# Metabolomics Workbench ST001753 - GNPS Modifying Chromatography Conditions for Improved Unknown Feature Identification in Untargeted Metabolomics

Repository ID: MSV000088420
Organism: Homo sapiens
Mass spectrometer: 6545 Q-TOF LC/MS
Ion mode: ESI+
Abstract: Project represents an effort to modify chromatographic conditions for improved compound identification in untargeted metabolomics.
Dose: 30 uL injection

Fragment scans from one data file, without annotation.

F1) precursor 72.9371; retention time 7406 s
strong (>30%): 55.935 72.937
medium (5-30%): 43.017 45.034 57.034
weak (<5%): 41.039 44.015 56.049

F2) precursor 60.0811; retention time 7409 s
strong (>30%): 44.050 45.057
medium (5-30%): 60.081
weak (<5%): 45.082

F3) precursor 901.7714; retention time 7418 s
strong (>30%): 46.066
weak (<5%): 47.069 597.483 645.483

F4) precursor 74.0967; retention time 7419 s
strong (>30%): 44.050 46.066
medium (5-30%): 45.058 74.096
weak (<5%): 42.034

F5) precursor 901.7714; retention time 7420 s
strong (>30%): 46.066
weak (<5%): 47.069 597.481

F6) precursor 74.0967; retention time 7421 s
strong (>30%): 44.050 46.065
medium (5-30%): 45.058 74.096
weak (<5%): 42.034

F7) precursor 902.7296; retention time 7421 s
strong (>30%): 46.066 902.729
weak (<5%): 47.069 74.097 622.487

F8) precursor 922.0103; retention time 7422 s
strong (>30%): 922.008
medium (5-30%): 599.502 625.518 905.757
weak (<5%): 81.069 287.233 289.252 337.274 597.484 627.537

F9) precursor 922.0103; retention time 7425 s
strong (>30%): 922.008
medium (5-30%): 599.500 625.516 905.758
weak (<5%): 60.082 288.238 337.272 597.485 601.514 627.534

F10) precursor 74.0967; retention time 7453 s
strong (>30%): 44.050 46.065
medium (5-30%): 45.057 74.097
weak (<5%): 42.033 44.998 57.052 58.065

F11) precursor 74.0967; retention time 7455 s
strong (>30%): 44.050 46.065
medium (5-30%): 45.058 74.097
weak (<5%): 58.065

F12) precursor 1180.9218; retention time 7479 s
strong (>30%): 752.557 1180.919
medium (5-30%): 361.272 392.292 570.392 611.535 753.561
weak (<5%): 44.050 484.277 612.537

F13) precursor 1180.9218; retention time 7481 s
strong (>30%): 752.558 1180.920
medium (5-30%): 361.272 392.291 570.392 611.540 753.562
weak (<5%): 165.093 484.280 612.539

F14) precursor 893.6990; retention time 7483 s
strong (>30%): 893.698
weak (<5%): 74.098 116.069 137.129 245.224 370.833 578.516 607.553 629.485 763.314

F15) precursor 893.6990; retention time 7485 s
strong (>30%): 893.699
weak (<5%): 44.050 74.096 540.997 598.268 892.136

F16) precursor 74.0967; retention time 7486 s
strong (>30%): 46.066
medium (5-30%): 44.050 74.096
weak (<5%): 45.057

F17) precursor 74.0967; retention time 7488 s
strong (>30%): 46.065
medium (5-30%): 44.050 74.096
weak (<5%): 45.057

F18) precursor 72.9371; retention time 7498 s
strong (>30%): 55.935 72.937
medium (5-30%): 43.018 44.050 45.053 58.066
weak (<5%): 43.037 45.033

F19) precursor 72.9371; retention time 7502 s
strong (>30%): 55.935 72.938
medium (5-30%): 41.039 43.018 45.034 45.054
weak (<5%): 44.051 45.458

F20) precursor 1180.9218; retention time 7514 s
strong (>30%): 752.556 1180.919
medium (5-30%): 361.273 392.293 484.280 570.393 611.537 753.562
weak (<5%): 165.090 167.180

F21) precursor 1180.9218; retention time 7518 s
strong (>30%): 752.556 1180.916
medium (5-30%): 165.091 361.273 392.291 570.389 611.538 753.557
weak (<5%): 81.069 484.280

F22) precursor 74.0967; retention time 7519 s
strong (>30%): 46.066
medium (5-30%): 44.050 74.097
weak (<5%): 42.034 45.057 55.933 58.066

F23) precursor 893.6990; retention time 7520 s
strong (>30%): 893.698
weak (<5%): 399.358

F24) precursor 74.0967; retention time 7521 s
strong (>30%): 44.050 46.065
medium (5-30%): 74.097
weak (<5%): 45.058 56.935

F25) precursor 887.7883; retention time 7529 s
strong (>30%): 887.788
medium (5-30%): 46.066 627.533
weak (<5%): 271.228 277.213 366.380 449.281 576.503 628.532 856.733

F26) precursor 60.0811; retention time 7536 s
strong (>30%): 44.050
medium (5-30%): 43.018 43.029 45.058 60.081
weak (<5%): 42.035 44.081

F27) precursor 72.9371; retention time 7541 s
strong (>30%): 55.935 72.938
medium (5-30%): 42.033 45.034
weak (<5%): 44.999 57.058

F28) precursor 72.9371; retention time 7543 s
strong (>30%): 45.034 55.935 72.937
medium (5-30%): 41.040 43.053
weak (<5%): 44.047 45.061 55.958

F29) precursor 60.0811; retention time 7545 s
strong (>30%): 44.050 45.058
medium (5-30%): 43.018 60.081
weak (<5%): 42.034

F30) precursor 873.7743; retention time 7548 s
strong (>30%): 574.490 575.501 576.507 578.522 599.503 600.506 856.745 873.772
medium (5-30%): 573.487 577.517

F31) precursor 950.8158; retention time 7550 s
strong (>30%): 46.065
medium (5-30%): 950.812
weak (<5%): 47.069

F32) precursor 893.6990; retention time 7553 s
strong (>30%): 893.699
weak (<5%): 46.065 299.194 317.208 563.407 597.482 856.625 857.137

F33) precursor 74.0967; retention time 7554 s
strong (>30%): 44.050 46.065
medium (5-30%): 74.097
weak (<5%): 45.057 58.065

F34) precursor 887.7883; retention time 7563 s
strong (>30%): 46.065 887.786
medium (5-30%): 628.528
weak (<5%): 69.070 278.214 341.303 565.503 578.515 627.533 706.041

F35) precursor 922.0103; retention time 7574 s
strong (>30%): 601.518 625.517 922.009
medium (5-30%): 287.237 313.253 337.275 575.503 623.502 649.518 905.757

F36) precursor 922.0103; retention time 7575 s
strong (>30%): 601.518 625.519 922.009
medium (5-30%): 203.179 287.236 313.257 575.502 623.502 649.518 905.758

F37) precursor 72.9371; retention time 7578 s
strong (>30%): 55.934 72.937
medium (5-30%): 45.034 58.066 70.065
weak (<5%): 43.017 46.265 56.046

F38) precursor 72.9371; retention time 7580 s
strong (>30%): 55.935 72.937
medium (5-30%): 42.034 43.018 44.050 45.035
weak (<5%): 45.237 56.053

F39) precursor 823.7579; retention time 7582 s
strong (>30%): 523.471 524.474 549.486 550.490 578.520
medium (5-30%): 239.237 551.496 552.503 577.516 823.755

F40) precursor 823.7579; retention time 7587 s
strong (>30%): 523.472 524.475 549.488 550.490 578.521 823.756
medium (5-30%): 551.498 552.503 577.518 579.526

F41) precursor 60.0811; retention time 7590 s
strong (>30%): 44.050 45.058
medium (5-30%): 42.035 60.081
weak (<5%): 43.017 45.082

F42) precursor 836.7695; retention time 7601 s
strong (>30%): 836.768
medium (5-30%): 184.075 386.834 563.466 577.509 600.690
weak (<5%): 69.069 98.103 523.470 537.475

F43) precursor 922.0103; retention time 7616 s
strong (>30%): 601.518 922.009
medium (5-30%): 203.179 269.226 287.237 575.503 623.503 625.518 649.518 905.756

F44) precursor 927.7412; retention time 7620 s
strong (>30%): 927.739
medium (5-30%): 46.066
weak (<5%): 47.068 72.080 74.097 83.086 121.051 623.502 645.478

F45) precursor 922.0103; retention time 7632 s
strong (>30%): 601.518 922.009
medium (5-30%): 203.179 269.227 287.237 339.289 603.532 623.502 625.518 905.755

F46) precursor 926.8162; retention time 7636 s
strong (>30%): 46.065
medium (5-30%): 121.051 926.814

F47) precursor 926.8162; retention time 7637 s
strong (>30%): 46.066
medium (5-30%): 121.051 926.813

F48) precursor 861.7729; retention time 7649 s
strong (>30%): 562.490 563.502 564.506 576.505 588.504 602.521 861.772
medium (5-30%): 561.487 575.503 601.518

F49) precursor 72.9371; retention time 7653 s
strong (>30%): 55.935 72.937
medium (5-30%): 43.018 44.051 45.034
weak (<5%): 56.233 57.034

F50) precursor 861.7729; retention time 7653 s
strong (>30%): 562.490 563.503 564.506 576.506 588.506 602.521 861.771
medium (5-30%): 561.488 575.500 601.517

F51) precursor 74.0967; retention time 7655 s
strong (>30%): 46.066
medium (5-30%): 44.050 74.097
weak (<5%): 45.058 58.065

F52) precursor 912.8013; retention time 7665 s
strong (>30%): 894.861 912.799
medium (5-30%): 264.266 614.624 895.866
weak (<5%): 109.100 262.251 599.510 612.605 827.711

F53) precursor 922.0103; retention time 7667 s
strong (>30%): 922.009
medium (5-30%): 339.289 601.518 603.534 623.503 905.758
weak (<5%): 201.163 267.211 285.221 575.502

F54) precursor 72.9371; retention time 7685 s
strong (>30%): 55.934 72.937
medium (5-30%): 42.034 43.053 44.050
weak (<5%): 45.033 46.065

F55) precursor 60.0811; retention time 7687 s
strong (>30%): 44.050 45.058
medium (5-30%): 60.081
weak (<5%): 42.034 43.018

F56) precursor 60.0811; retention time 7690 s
strong (>30%): 44.050
medium (5-30%): 43.018 45.058 60.081

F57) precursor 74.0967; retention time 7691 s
strong (>30%): 46.066
medium (5-30%): 44.050 74.097
weak (<5%): 45.058

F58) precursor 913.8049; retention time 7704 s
strong (>30%): 895.864 913.800
medium (5-30%): 264.267 615.619 896.873
weak (<5%): 57.070 74.095 265.270 601.517 602.519

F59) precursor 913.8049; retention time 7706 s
strong (>30%): 895.864 913.802
medium (5-30%): 264.265 615.629
weak (<5%): 247.243 265.266 601.512 602.512 614.619 896.868

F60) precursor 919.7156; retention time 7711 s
strong (>30%): 919.714
weak (<5%): 46.065 74.097 272.973 603.538 739.658 850.767 874.856

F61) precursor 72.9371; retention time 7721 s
strong (>30%): 55.934 72.937
medium (5-30%): 43.041 44.013 44.049 45.034 46.066
weak (<5%): 43.018 43.054 56.051

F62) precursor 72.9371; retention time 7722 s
strong (>30%): 55.935 72.937
medium (5-30%): 41.039 45.034
weak (<5%): 56.388 57.059

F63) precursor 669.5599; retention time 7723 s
strong (>30%): 669.556
medium (5-30%): 301.211
weak (<5%): 119.076 191.183 287.025 302.215 341.249 370.338 514.942 619.725

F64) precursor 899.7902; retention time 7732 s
strong (>30%): 599.503 600.507 601.516 602.522 604.537 882.761 899.788
medium (5-30%): 261.221 603.532 864.749

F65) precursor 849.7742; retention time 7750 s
strong (>30%): 549.488 550.490 576.506 578.522 604.537 849.771
medium (5-30%): 551.495 575.503 577.517 603.533

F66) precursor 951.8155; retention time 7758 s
strong (>30%): 46.065 121.050
medium (5-30%): 47.069 951.810
weak (<5%): 45.045 85.065 92.058 122.049 163.149 602.514

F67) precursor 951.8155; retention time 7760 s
strong (>30%): 46.065 121.050
medium (5-30%): 951.815
weak (<5%): 47.068 59.061 72.079 122.053 199.142 604.524 650.521

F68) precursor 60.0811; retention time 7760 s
strong (>30%): 44.050 45.057
medium (5-30%): 43.028 60.081
weak (<5%): 43.018

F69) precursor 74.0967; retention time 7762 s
strong (>30%): 44.050 46.065
medium (5-30%): 74.096
weak (<5%): 45.058 58.066

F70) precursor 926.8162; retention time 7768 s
strong (>30%): 46.066
medium (5-30%): 926.814

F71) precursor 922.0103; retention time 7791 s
strong (>30%): 922.009
medium (5-30%): 575.499 577.518 623.500 905.757
weak (<5%): 311.235 313.275 601.518 649.518 853.726

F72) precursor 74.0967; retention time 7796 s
strong (>30%): 44.050 46.066
medium (5-30%): 45.058 74.096
weak (<5%): 46.234 56.935

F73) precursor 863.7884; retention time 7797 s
strong (>30%): 863.785
medium (5-30%): 549.485
weak (<5%): 60.081 111.115 150.137 164.082 501.351 579.587 603.524 725.169

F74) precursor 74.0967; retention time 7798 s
strong (>30%): 46.065
medium (5-30%): 44.050 74.096
weak (<5%): 45.058 59.073

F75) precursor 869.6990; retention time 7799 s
strong (>30%): 869.699
weak (<5%): 46.065 175.152 243.210 369.348 453.279 582.618 601.503 821.542 838.762

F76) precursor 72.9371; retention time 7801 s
strong (>30%): 45.034 55.935 72.937
medium (5-30%): 42.033 44.050
weak (<5%): 55.053 70.065

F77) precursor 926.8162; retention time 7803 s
strong (>30%): 46.065
medium (5-30%): 926.814
weak (<5%): 47.068

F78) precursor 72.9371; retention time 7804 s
strong (>30%): 55.935 72.937
medium (5-30%): 41.039 43.017 44.050 45.034
weak (<5%): 45.270

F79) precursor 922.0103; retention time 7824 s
strong (>30%): 577.517 922.008
medium (5-30%): 311.237 623.503 649.516 905.756
weak (<5%): 163.146 293.224 313.270 339.289

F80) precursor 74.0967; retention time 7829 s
strong (>30%): 44.050 46.065
medium (5-30%): 45.058 74.096

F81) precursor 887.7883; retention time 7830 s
strong (>30%): 587.501 588.505 589.517 590.520 601.517 602.522 870.759 887.785
medium (5-30%): 263.239 603.521

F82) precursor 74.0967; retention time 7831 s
strong (>30%): 46.066
medium (5-30%): 44.050 45.058 74.097
weak (<5%): 58.067

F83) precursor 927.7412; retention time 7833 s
strong (>30%): 46.065 927.739
weak (<5%): 47.069 57.070 69.070 83.084 209.127 269.251 599.500 671.499

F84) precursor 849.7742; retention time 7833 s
strong (>30%): 549.487 550.490 575.502 576.507 577.517 578.522 849.771
medium (5-30%): 551.500 552.506 604.537

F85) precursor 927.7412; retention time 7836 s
strong (>30%): 927.739
medium (5-30%): 46.065
weak (<5%): 47.067 71.087 95.088 351.227 353.210 577.525 599.491 671.497

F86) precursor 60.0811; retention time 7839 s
strong (>30%): 44.050 45.058
medium (5-30%): 60.081

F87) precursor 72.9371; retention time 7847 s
strong (>30%): 55.935 72.937
medium (5-30%): 44.013 45.016 45.034 46.065
weak (<5%): 43.019 44.049 45.247

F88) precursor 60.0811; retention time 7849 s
strong (>30%): 44.050 45.058
medium (5-30%): 43.018 60.080

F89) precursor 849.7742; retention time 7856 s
strong (>30%): 552.506 575.502 576.507 849.772
medium (5-30%): 549.486 550.490 551.502 577.514 578.521
weak (<5%): 263.237

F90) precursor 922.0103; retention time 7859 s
strong (>30%): 922.010
medium (5-30%): 311.237 577.517 623.503 649.519
weak (<5%): 293.227 313.275 339.287 853.719 905.759

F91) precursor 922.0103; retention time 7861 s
strong (>30%): 577.518 922.009
medium (5-30%): 311.236 623.501 649.515
weak (<5%): 131.085 293.227 339.289 853.714 905.757

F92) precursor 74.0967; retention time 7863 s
strong (>30%): 44.050 46.066 74.097
medium (5-30%): 45.058
weak (<5%): 41.958 42.035 56.935

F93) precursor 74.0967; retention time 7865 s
strong (>30%): 44.050 46.065
medium (5-30%): 74.096
weak (<5%): 42.034 45.058 57.934

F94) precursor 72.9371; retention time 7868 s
strong (>30%): 55.934 72.937
medium (5-30%): 41.039 43.019 45.034
weak (<5%): 46.066 55.970 57.056

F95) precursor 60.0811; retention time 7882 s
strong (>30%): 44.050 45.058
medium (5-30%): 43.018 60.081
weak (<5%): 41.039 44.093 45.364

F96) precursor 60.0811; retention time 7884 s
strong (>30%): 44.050
medium (5-30%): 45.057 60.081
weak (<5%): 43.017

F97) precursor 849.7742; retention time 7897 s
strong (>30%): 552.507 575.503 576.507
medium (5-30%): 263.237 551.503 577.512 849.772
weak (<5%): 550.490 553.510 578.521

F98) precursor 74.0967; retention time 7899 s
strong (>30%): 44.050 46.065
medium (5-30%): 74.097
weak (<5%): 45.058 46.238 58.064

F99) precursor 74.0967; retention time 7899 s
strong (>30%): 46.066
medium (5-30%): 44.050 45.058 74.096
weak (<5%): 58.065

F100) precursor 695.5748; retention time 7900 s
strong (>30%): 695.573
medium (5-30%): 327.229
weak (<5%): 328.232 369.354
